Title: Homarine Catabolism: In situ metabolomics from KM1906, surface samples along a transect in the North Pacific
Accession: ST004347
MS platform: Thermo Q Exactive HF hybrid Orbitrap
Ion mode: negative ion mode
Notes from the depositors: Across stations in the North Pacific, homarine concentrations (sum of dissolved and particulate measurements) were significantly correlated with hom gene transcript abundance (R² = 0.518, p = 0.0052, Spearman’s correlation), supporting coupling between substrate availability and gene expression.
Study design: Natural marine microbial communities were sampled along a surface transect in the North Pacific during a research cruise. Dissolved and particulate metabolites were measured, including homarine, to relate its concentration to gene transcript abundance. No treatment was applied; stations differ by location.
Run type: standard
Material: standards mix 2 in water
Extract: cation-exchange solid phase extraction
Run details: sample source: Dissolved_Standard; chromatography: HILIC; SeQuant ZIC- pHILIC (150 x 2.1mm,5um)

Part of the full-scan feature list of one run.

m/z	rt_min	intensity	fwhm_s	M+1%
292.192	5.05	6.1e4	7	-
93.044	5.07	1.1e5	40	-
63.999	5.08	1.2e5	17	-
248.080	5.10	1.4e5	10	-
122.967	5.10	9.8e4	21	-
168.049	5.10	8.2e4	6	-
203.092	5.12	7.5e4	6	-
165.040	5.13	7.2e4	34	-
146.965	5.13	6.9e4	4	-
104.042	5.15	4.0e5	35	-
437.087	5.15	1.6e5	27	-
114.019	5.15	9.2e4	10	-
95.024	5.16	9.5e4	5	-
271.228	5.16	6.0e4	6	-
120.056	5.18	1.7e5	5	-
143.070	5.19	2.0e5	45	-
159.066	5.19	1.4e5	31	-
212.876	5.19	1.3e5	18	-
136.948	5.21	1.2e5	22	-
221.154	5.21	9.6e4	97	-
61.001	5.25	3.4e5	98	-
92.049	5.25	2.9e5	63	-
95.975	5.25	1.1e5	18	-
91.029	5.27	3.0e5	10	-
82.040	5.27	1.8e5	9	-
102.055	5.27	1.6e5	95	-
82.029	5.27	1.4e5	6	-
80.011	5.27	1.3e5	41	-
148.051	5.27	1.2e5	10	-
147.066	5.27	1.0e5	6	-
195.905	5.28	1.5e5	16	-
474.286	5.28	1.2e5	48	-
336.328	5.30	3.1e5	114	-
100.761	5.30	1.8e5	14	-
148.112	5.30	1.5e5	15	-
65.997	5.31	1.6e5	9	-
88.987	5.31	1.4e5	22	-
119.034	5.33	1.2e5	21	-
258.921	5.33	1.1e5	7	-
248.080	5.35	1.1e5	8	-
339.200	5.36	2.1e5	38	-
269.249	5.36	1.8e5	36	-
312.078	5.38	2.0e5	28	-
105.935	5.38	9.2e4	15	-
227.073	5.39	2.1e5	20	-
168.049	5.39	9.8e4	10	-
159.102	5.39	8.5e4	5	-
154.947	5.41	1.4e5	28	-
61.001	5.44	2.6e5	12	-
120.056	5.44	1.7e5	9	-
165.019	5.44	1.7e5	28	-
100.970	5.45	2.7e5	25	-
135.970	5.45	1.9e5	38	-
101.043	5.47	4.2e5	9	-
112.985	5.48	1.4e5	13	-
84.008	5.48	1.2e5	8	-
125.899	5.50	1.6e5	35	-
95.975	5.50	1.3e5	10	-
474.286	5.50	1.2e5	13	-
171.102	5.51	1.2e5	17	-
124.002	5.51	9.7e4	11	-
96.976	5.55	2.9e5	18	-
128.034	5.56	1.6e5	18	-
173.081	5.58	1.7e5	24	-
212.132	5.58	1.6e5	87	-
114.933	5.59	1.4e5	20	-
74.032	5.59	1.3e5	12	-
80.011	5.59	1.2e5	9	-
212.876	5.59	9.4e4	6	-
239.140	5.61	1.6e5	32	-
339.904	5.61	1.4e5	8	-
157.012	5.61	1.3e5	12	-
235.121	5.62	3.3e5	32	-
100.761	5.62	3.3e5	14	-
242.176	5.64	2.4e5	24	-
158.126	5.65	2.0e5	16	-
104.031	5.65	1.7e5	7	-
88.987	5.65	1.4e5	9	-
307.062	5.67	2.3e5	15	-
100.928	5.67	2.2e5	37	-
248.080	5.67	1.3e5	10	-
101.077	5.68	2.1e5	6	-
91.029	5.70	3.4e5	9	-
81.045	5.70	1.6e5	7	-
212.017	5.70	1.4e5	39	-
372.105	5.73	3.4e5	26	-
141.000	5.73	2.7e5	316	-
345.094	5.73	2.2e5	38	-
473.283	5.74	3.2e5	170	-
98.024	5.77	1.3e5	6	-
124.005	5.77	1.2e5	14	-
487.132	5.79	2.4e5	32	-
269.249	5.79	2.3e5	13	-
115.039	5.80	2.0e5	28	-
203.056	5.80	1.7e5	5	-
128.034	5.83	1.5e5	14	-
100.970	5.88	2.8e5	11	-
101.076	5.88	2.4e5	7	-
86.024	5.88	2.1e5	10	-
112.022	5.89	2.5e5	33	-
305.037	5.89	2.1e5	27	-
154.947	5.89	1.3e5	11	-
117.928	5.91	2.6e5	36	-
119.034	5.91	2.0e5	9	-
212.132	5.91	1.8e5	22	-
154.086	5.91	1.7e5	6	-
227.072	5.92	2.4e5	4	-
158.126	5.92	1.3e5	6	-
101.287	5.94	4.4e5	18	-
279.039	5.94	3.7e5	31	-
293.176	5.94	2.2e5	106	-
244.066	5.95	3.0e5	31	-
115.003	5.95	2.4e5	48	-
239.140	5.95	1.3e5	8	-
159.102	5.97	1.5e5	4	-
61.115	5.98	2.0e5	21	-
100.761	6.00	4.3e5	8	-
135.970	6.00	2.0e5	40	-
212.877	6.00	1.5e5	5	-
211.277	6.00	1.5e5	9	-
281.036	6.03	2.2e5	24	-
187.133	6.03	1.7e5	11	-
228.070	6.03	1.6e5	15	-
71.013	6.04	4.0e5	64	-
157.086	6.04	1.1e5	13	-
360.998	6.06	1.8e5	41	-
171.102	6.06	1.5e5	18	-
61.998	6.07	1.5e5	9	-
100.761	6.09	3.8e5	6	-
227.070	6.10	2.4e5	60	-
474.286	6.10	1.5e5	5	-
72.992	6.12	2.8e5	120	-
156.996	6.13	2.0e5	35	-
212.017	6.13	1.5e5	12	-
154.947	6.15	1.4e5	36	-
339.200	6.16	1.9e5	29	-
64.000	6.16	1.1e5	18	-
227.202	6.21	3.0e5	97	-
117.055	6.21	2.5e5	41	-
102.055	6.21	1.1e5	9	-
99.008	6.22	3.1e5	68	-
100.970	6.22	2.2e5	13	-
98.024	6.22	1.8e5	175	-
128.034	6.22	1.5e5	13	-
154.087	6.22	1.4e5	39	-
103.030	6.24	2.7e5	23	-
129.055	6.25	1.3e5	6	-
172.957	6.27	3.3e5	39	-
100.761	6.27	2.9e5	10	-
84.016	6.27	1.0e5	13	-
281.249	6.28	2.9e5	51	-
293.052	6.28	1.9e5	23	-
96.008	6.28	1.8e5	30	-
136.947	6.28	1.0e5	30	-
123.901	6.30	3.4e5	42	-
241.217	6.30	2.4e5	41	-
173.081	6.30	2.3e5	33	-
212.018	6.30	1.4e5	14	-
139.937	6.31	1.8e5	18	-
269.249	6.31	1.7e5	51	-
104.031	6.31	1.4e5	5	-
131.070	6.31	1.4e5	72	-
142.050	6.31	1.2e5	6	-
201.149	6.31	9.0e4	7	-
173.118	6.34	2.1e5	72	-
96.976	6.36	2.6e5	10	-
239.140	6.36	1.7e5	28	-
211.278	6.36	1.4e5	31	-
171.102	6.37	1.6e5	18	-
157.012	6.40	4.1e5	25	-
101.042	6.40	4.0e5	20	-
61.001	6.40	2.9e5	13	-
235.953	6.42	9.9e4	17	-
148.112	6.42	9.8e4	7	-
61.017	6.43	1.9e5	5	-
109.941	6.43	1.8e5	6	-
220.009	6.43	1.1e5	12	-
125.899	6.45	1.8e5	49	-
134.046	6.45	1.3e5	27	-
95.975	6.45	9.5e4	30	-
187.133	6.46	1.5e5	14	-
122.975	6.46	1.1e5	7	-
92.024	6.51	3.3e5	33	-
132.056	6.51	2.4e5	7	-
159.102	6.52	1.5e5	29	-
201.113	6.52	1.1e5	8	-
203.869	6.52	7.6e4	9	-
77.968	6.54	1.0e5	35	-
197.005	6.56	9.9e4	18	-
112.985	6.56	9.1e4	17	-
167.057	6.57	1.1e5	91	-
486.066	6.57	9.3e4	13	-
474.286	6.57	8.5e4	9	-
272.884	6.59	1.5e5	16	-
161.045	6.59	7.8e4	11	-
319.104	6.60	1.0e5	9	-
107.035	6.61	4.2e5	17	-
82.040	6.61	3.4e5	5	-
86.024	6.61	2.6e5	15	-
123.055	6.61	2.0e5	8	-
